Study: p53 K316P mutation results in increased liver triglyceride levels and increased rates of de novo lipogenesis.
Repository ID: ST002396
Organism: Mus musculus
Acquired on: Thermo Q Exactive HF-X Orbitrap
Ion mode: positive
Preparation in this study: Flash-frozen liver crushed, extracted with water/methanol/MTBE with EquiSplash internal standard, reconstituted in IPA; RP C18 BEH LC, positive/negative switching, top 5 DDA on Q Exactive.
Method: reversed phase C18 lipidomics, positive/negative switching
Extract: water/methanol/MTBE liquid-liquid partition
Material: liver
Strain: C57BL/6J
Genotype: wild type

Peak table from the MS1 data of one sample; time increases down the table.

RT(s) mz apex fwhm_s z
644 822.637 2.9e7 5 1
644 313.274 2.7e7 5 -
644 1558.074 1.6e7 5 1
644 339.289 1.3e7 6 -
644 623.504 6.0e6 6 -
644 806.509 5.7e6 6 -
645 1604.163 2.8e7 5 1
645 282.279 2.1e7 5 1
645 791.614 1.8e7 6 1
645 684.557 1.7e7 6 1
645 667.531 1.0e7 6 -
645 385.274 9.2e6 6 -
646 850.573 8.3e6 10 -
646 1646.212 6.5e6 6 1
648 1590.174 8.9e6 5 -
648 218.699 8.5e6 13 -
648 1574.107 5.2e6 5 -
648 1618.183 4.4e6 6 1
649 665.551 2.1e7 6 1
649 1550.116 2.1e7 9 1
649 1462.087 7.2e6 8 -
649 784.635 2.1e6 9 -
650 1586.215 3.0e7 8 1
650 850.631 2.2e7 6 1
650 1610.218 2.1e7 13 1
650 306.279 1.8e7 6 -
650 1518.151 1.6e7 5 1
650 611.541 1.2e7 6 -
650 389.305 8.2e6 5 -
650 1502.117 5.6e6 10 1
650 1585.115 4.3e6 10 -
650 364.261 3.1e6 5 -
650 1535.196 3.0e6 10 -
651 771.638 2.4e7 6 -
651 1510.083 2.2e7 6 1
651 1544.170 1.3e7 12 1
651 1534.083 1.2e7 10 1
651 782.512 5.9e6 6 -
651 1543.147 4.9e6 17 -
653 1526.119 3.1e7 5 1
653 840.576 1.1e7 19 1
653 657.582 6.3e6 6 -
653 764.615 5.8e6 5 -
653 723.495 4.1e6 8 -
653 847.600 3.6e6 8 -
653 806.511 2.5e6 8 -
654 835.604 3.0e7 25 -
654 1532.205 2.2e7 5 1
654 797.654 1.7e7 8 1
654 790.562 1.0e7 13 1
654 686.573 9.0e6 12 1
654 829.680 7.7e6 5 -
654 670.548 6.4e6 12 -
654 1577.137 6.4e6 10 -
654 785.652 4.1e6 5 -
655 1609.233 1.5e7 4 -
655 780.588 1.5e7 18 1
655 1504.889 1.4e7 6 1
655 1506.188 1.2e7 5 1
655 1606.186 1.0e7 8 1
655 742.573 1.0e7 6 1
655 816.551 1.0e7 6 -
655 1466.192 9.2e6 5 1
655 1674.246 8.4e6 5 1
655 1464.896 7.8e6 5 1
655 818.603 7.7e6 6 -
655 1202.861 2.7e6 14 -
657 884.615 2.9e7 5 1
657 1662.246 2.7e7 5 1
657 848.655 1.7e7 6 1
657 1562.114 1.6e7 6 1
657 1632.198 1.5e7 6 1
657 1546.222 1.4e7 5 -
657 1520.203 1.2e7 5 1
657 1595.183 1.1e7 17 -
657 1700.260 8.5e6 5 1
657 1585.222 7.4e6 10 -
657 1630.182 6.9e6 6 1
657 1725.263 6.3e6 5 -
657 1589.133 6.3e6 5 -
657 900.590 5.6e6 5 -
657 614.560 4.0e6 5 -
657 836.547 3.5e6 53 1
657 914.666 3.3e6 6 -
657 1586.119 2.6e6 9 1
658 1564.134 2.8e7 9 1
658 1638.244 2.5e7 5 1
658 1560.098 5.9e6 8 -
658 1279.827 3.5e6 8 1
658 793.629 2.7e6 6 -
658 1644.196 2.6e6 6 -
658 749.509 2.3e6 12 -
658 742.537 2.1e6 13 -
658 491.374 1.5e6 10 -
659 1438.880 2.8e7 5 1
659 665.512 2.7e7 6 1
659 599.504 2.6e7 8 1
659 793.557 1.7e7 10 -
659 655.471 1.5e7 6 1
659 287.237 1.2e7 7 -
659 669.546 1.0e7 12 -
659 1473.918 9.6e6 6 1
659 625.520 9.4e6 12 1
659 269.227 7.7e6 8 -
659 681.487 6.9e6 8 1
659 764.523 6.1e6 26 1
659 584.561 5.4e6 5 -
659 664.457 4.1e6 29 -
659 332.295 3.8e6 7 -
659 264.269 3.7e6 9 -
659 874.787 3.7e6 17 1
659 1263.829 3.6e6 5 -
659 808.527 3.2e6 6 -
659 835.282 3.0e6 5 -
659 792.672 3.0e6 7 -
659 763.524 2.6e6 6 -
659 1616.190 2.6e6 10 -
659 1092.768 1.6e6 10 -
659 696.651 1.5e6 9 -
660 1496.107 1.3e7 7 1
660 1549.136 1.0e7 6 -
660 799.641 8.0e6 7 -
660 1547.116 6.8e6 7 -
660 1591.185 6.5e6 9 -
660 1574.112 5.7e6 9 1
660 1235.799 4.6e6 7 1
660 387.290 4.6e6 9 -
660 523.473 2.8e6 12 -
660 1494.848 2.8e6 5 -
660 268.264 2.4e6 14 -
660 703.576 2.1e6 10 -
660 324.326 1.3e6 13 -
662 612.545 2.6e7 12 -
662 392.293 2.2e7 5 1
662 549.488 1.9e7 8 1
662 1520.105 1.7e7 7 1
662 804.553 1.7e7 8 1
662 294.316 8.9e6 5 -
662 732.553 8.1e6 8 1
662 1532.136 8.0e6 5 -
662 285.222 7.5e6 5 -
662 1253.810 7.4e6 8 1
662 591.535 6.5e6 8 1
662 1510.123 5.6e6 7 1
662 484.283 5.4e6 5 -
662 604.603 5.4e6 8 1
662 584.526 5.2e6 5 -
662 766.656 4.8e6 8 -
662 691.529 4.7e6 12 1
662 882.657 3.6e6 5 -
662 928.707 1.6e6 5 -
663 311.258 1.3e7 8 1
663 589.481 1.0e7 7 -
663 1237.814 5.9e6 7 1
663 1275.792 3.3e6 5 -
663 695.560 2.5e6 10 -
663 830.569 1.8e6 14 -
663 607.393 1.6e6 14 -
664 850.631 2.0e7 7 1
664 809.588 1.6e7 18 -
664 832.585 1.3e7 16 1
664 780.551 8.0e6 16 1
664 663.454 7.6e6 26 -
664 716.595 7.1e6 8 1
664 846.599 5.6e6 5 -
664 561.525 5.0e6 7 -
664 724.526 5.0e6 5 -
664 756.551 4.1e6 12 -
664 1185.843 3.6e6 62 -
664 824.558 3.0e6 5 -
664 712.589 2.3e6 9 -
664 537.488 1.9e6 7 -
664 439.379 1.9e6 5 -
666 631.470 3.0e7 7 1
666 886.631 9.9e6 7 1
666 848.614 9.0e6 9 -
666 1541.167 5.1e6 8 -
667 593.514 2.4e7 6 1
667 755.575 1.9e7 12 -
667 613.555 1.7e7 6 1
667 657.485 1.6e7 8 1
667 282.279 1.1e7 6 -
667 1208.003 6.2e6 5 1
667 1614.245 5.9e6 13 1
667 1235.022 5.0e6 5 -
667 1567.168 3.3e6 10 -
668 617.551 3.2e7 7 1
668 1676.261 2.2e7 7 1
668 1558.181 2.0e7 7 1
668 890.664 1.8e7 8 1
668 742.613 1.8e7 7 1
668 263.237 1.6e7 6 1
668 1608.194 1.4e7 7 1
668 1634.213 1.2e7 5 1
668 1592.163 1.0e7 4 1
668 1582.175 9.5e6 5 -
668 1542.186 8.8e6 7 1
668 1606.173 7.4e6 8 1
668 245.227 7.2e6 6 -
668 1617.165 6.8e6 5 -
668 1589.229 4.5e6 8 -
668 1545.177 2.8e6 7 -
670 1546.181 1.7e7 8 -
670 1653.262 1.6e7 13 -
670 1549.199 1.1e7 7 -
670 800.555 1.0e7 7 1
670 876.591 8.3e6 8 1
670 1625.223 5.8e6 7 -
670 218.700 5.4e6 9 -
670 1520.166 5.1e6 5 -
670 587.541 3.7e6 10 -
670 1404.111 3.4e6 5 -
670 1490.155 3.0e6 6 -
671 728.560 2.8e7 12 1
671 1598.208 2.7e7 8 -
671 1572.194 1.4e7 12 -
671 780.627 1.0e7 12 -
671 751.523 9.4e6 8 1
671 1557.165 8.7e6 9 -
671 1516.168 7.7e6 7 1
671 1187.751 7.4e6 9 1
671 1648.230 5.5e6 7 1
671 872.655 5.4e6 4 -
671 1532.160 5.2e6 8 1
671 524.371 5.0e6 8 -
671 1587.716 3.8e6 5 2
672 645.546 7.3e6 20 -
673 849.622 9.7e6 8 -
673 1662.273 2.5e6 9 -
675 1570.308 3.2e7 7 1
675 1519.277 1.9e7 5 -
675 1654.270 1.6e7 12 1
675 1621.274 8.8e6 7 -
675 793.659 7.2e6 8 1
675 734.606 7.0e6 7 1
675 1569.235 6.4e6 7 -
675 1647.283 6.4e6 5 -
675 876.646 5.8e6 7 -
675 1521.246 5.3e6 5 -
675 722.548 5.3e6 8 1
675 673.577 4.3e6 5 -
675 1502.932 3.2e6 5 -
676 1470.907 2.4e7 5 1
676 1544.290 2.2e7 5 1
676 1650.239 1.4e7 5 1
676 778.575 1.4e7 7 1
676 1624.224 1.4e7 12 -
676 1595.254 1.2e7 5 -
676 1596.315 1.2e7 7 1
676 730.574 1.1e7 8 1
676 548.541 1.0e7 7 1
676 874.668 8.4e6 7 1
676 741.628 7.5e6 7 1
676 589.557 6.5e6 5 -
676 590.560 4.3e6 5 -
676 1453.899 4.2e6 7 -
676 1637.237 4.1e6 13 -
676 1607.262 3.4e6 8 -
676 226.121 2.0e6 12 -
677 852.589 2.7e7 9 1
677 823.605 1.6e7 13 -
677 1492.889 7.5e6 8 1
677 767.643 6.9e6 11 1
677 363.289 6.8e6 7 1
677 662.572 5.9e6 20 -
677 777.541 5.7e6 8 1
677 1555.219 4.4e6 7 -
677 643.566 4.1e6 8 -
677 829.679 3.5e6 8 -
677 844.582 2.1e6 8 -
677 716.523 1.5e6 31 -
679 1610.211 3.2e7 5 1
679 681.580 9.6e6 18 1
679 1560.196 9.2e6 7 1
679 1633.189 8.7e6 8 1
679 574.557 7.0e6 7 1
679 755.578 6.6e6 9 -
679 1581.236 6.2e6 5 -
679 1663.274 2.6e6 8 -
679 600.572 2.6e6 9 -
680 346.333 2.1e7 5 1
680 299.258 1.4e7 5 1
680 1564.130 1.2e7 7 1
680 720.554 1.2e7 7 1
680 579.535 1.0e7 7 1
680 1568.165 9.5e6 7 1
680 900.684 5.0e6 5 -
680 834.541 4.8e6 5 1
680 369.336 4.5e6 5 -
680 854.655 3.4e6 9 -
680 1587.113 2.3e6 5 1
680 537.488 2.0e6 20 -
680 1591.148 2.0e6 7 -
680 1535.186 2.0e6 7 -
680 1580.171 2.0e6 9 -
680 837.685 1.9e6 8 -
680 1526.151 1.9e6 12 1
680 262.253 1.4e6 9 -
680 736.576 1.3e6 12 -
681 824.654 3.2e7 7 1
681 1492.133 1.1e7 5 1
681 766.576 8.2e6 7 1
681 626.513 6.2e6 5 -
681 765.644 6.1e6 11 -
681 1518.147 6.0e6 8 1
681 1514.116 5.3e6 5 1
681 870.633 4.8e6 5 1
681 563.504 3.4e6 8 -
681 730.611 3.1e6 11 1
681 603.497 2.9e6 5 -
681 602.588 2.7e6 11 1
681 1571.172 2.4e6 8 -
681 428.285 2.4e6 93 -
681 784.526 2.3e6 5 -
681 649.518 2.2e6 8 -
681 742.538 2.1e6 8 -
681 1538.115 2.1e6 5 -
681 1536.098 2.1e6 5 -
681 631.470 2.0e6 5 -
681 847.690 2.0e6 9 -
681 740.524 1.9e6 34 -
681 547.472 1.6e6 7 -
681 725.511 1.5e6 13 -
681 343.296 1.5e6 32 -
683 830.607 8.1e6 5 -
683 780.553 6.9e6 28 -
683 819.645 6.9e6 7 -
683 790.532 4.6e6 9 1
683 1540.131 3.2e6 12 1
683 756.555 2.8e6 35 1
683 856.583 2.0e6 24 -
683 523.473 1.5e6 26 -
684 669.546 3.0e7 5 1
684 548.504 2.6e7 7 1
684 341.305 2.6e7 5 1
684 830.649 2.4e7 7 1
684 790.657 1.8e7 8 1
684 707.502 1.7e7 7 1
684 552.609 1.2e7 7 1
684 475.415 1.0e7 5 -
684 385.274 7.3e6 7 1
684 626.587 7.1e6 9 1
684 628.603 6.7e6 7 1
684 666.580 5.8e6 7 1
684 878.663 5.5e6 8 1
684 264.269 5.1e6 7 -
684 419.352 4.7e6 5 -
684 678.568 2.9e6 13 -
684 756.587 2.4e6 11 -
684 573.488 2.2e6 24 -
684 828.551 1.8e6 24 -
684 805.556 1.7e6 24 -
684 284.331 9.5e5 22 -
685 738.625 3.0e7 5 1
685 862.631 3.0e7 7 1
685 756.631 1.3e7 11 1
685 576.572 1.1e7 5 1
685 826.572 1.0e7 7 1
685 667.528 8.2e6 12 -
685 878.605 4.7e6 7 1
685 646.549 3.3e6 19 -
685 848.559 2.0e6 11 -
685 766.647 1.6e6 8 -
685 795.606 1.5e6 7 -
687 852.647 3.2e7 5 1
687 794.565 2.1e7 8 1
687 764.641 1.2e7 11 -
687 550.629 1.0e7 21 1
687 1545.163 9.1e6 11 1
687 832.583 8.6e6 21 -
687 663.573 8.5e6 7 -
687 389.305 8.2e6 7 1
687 1576.165 8.0e6 5 1
687 888.646 7.3e6 7 1
687 788.669 6.9e6 5 -
687 589.519 6.8e6 9 1
687 844.619 4.3e6 5 -
687 491.374 3.9e6 9 -
687 816.548 3.2e6 8 -
687 1567.143 3.1e6 8 -
687 769.595 2.6e6 11 -
687 697.576 2.3e6 12 -
687 874.627 2.2e6 9 1
687 655.529 2.0e6 5 -
687 493.390 1.9e6 11 -
687 683.499 1.6e6 11 -
687 714.605 1.3e6 7 -
687 719.558 1.3e6 11 -
687 283.263 1.1e6 22 -
688 587.549 3.2e7 7 1
688 282.279 3.0e7 7 1
688 666.688 2.1e7 7 1
688 639.571 1.7e7 5 1
688 652.672 1.6e7 7 1
688 1552.169 1.1e7 7 1
688 853.680 9.7e6 7 -
688 281.295 8.9e6 5 -
688 309.327 8.8e6 5 -
688 825.618 8.1e6 8 -
688 629.512 7.9e6 7 1
